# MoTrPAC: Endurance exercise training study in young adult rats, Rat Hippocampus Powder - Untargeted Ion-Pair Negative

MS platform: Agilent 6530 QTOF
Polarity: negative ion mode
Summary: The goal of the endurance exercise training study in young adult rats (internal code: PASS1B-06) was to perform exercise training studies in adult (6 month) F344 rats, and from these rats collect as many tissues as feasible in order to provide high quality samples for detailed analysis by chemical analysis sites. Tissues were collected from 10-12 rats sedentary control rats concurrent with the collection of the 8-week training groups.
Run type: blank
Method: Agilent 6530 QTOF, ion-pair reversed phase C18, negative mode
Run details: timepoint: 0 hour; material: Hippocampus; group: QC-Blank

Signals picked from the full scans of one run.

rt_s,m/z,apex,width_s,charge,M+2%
894,853.586,8.9e2,8,-,-
894,662.120,8.1e2,6,-,-
894,845.313,7.4e2,8,-,-
894,976.990,6.3e2,7,-,-
895,435.211,1.4e3,5,-,-
895,1131.257,1.0e3,10,-,-
895,593.026,7.9e2,6,-,-
895,1046.282,6.4e2,12,-,-
895,1189.008,6.2e2,7,-,-
896,609.257,1.3e3,8,-,-
896,806.622,1.1e3,40,-,-
896,694.234,9.1e2,9,-,-
897,714.299,1.3e3,5,1,-
897,884.253,1.1e3,6,-,-
897,799.275,1.0e3,5,-,-
897,944.942,9.0e2,7,-,-
897,569.312,6.3e2,5,-,-
898,497.316,1.9e3,46,-,-
898,585.257,1.9e3,6,1,-
898,868.563,1.7e3,22,-,-
898,1038.469,1.4e3,3,-,-
898,953.492,1.3e3,5,-,-
898,571.293,1.2e3,7,-,-
898,895.214,1.0e3,8,-,-
898,670.232,9.6e2,10,-,-
898,630.515,8.7e2,27,-,-
898,840.190,8.5e2,4,-,-
898,1098.022,6.9e2,9,-,-
898,1132.009,6.9e2,7,-,-
899,684.349,1.9e3,8,1,-
899,755.210,1.3e3,6,-,-
899,390.001,1.1e3,36,-,-
899,1148.654,6.4e2,4,-,-
900,646.233,1.5e3,6,-,-
900,100.934,1.0e3,24,-,-
900,1014.471,9.7e2,6,-,-
900,481.237,9.1e2,8,-,-
900,510.328,8.4e2,7,-,-
900,585.459,8.4e2,11,-,-
900,854.501,7.8e2,6,-,-
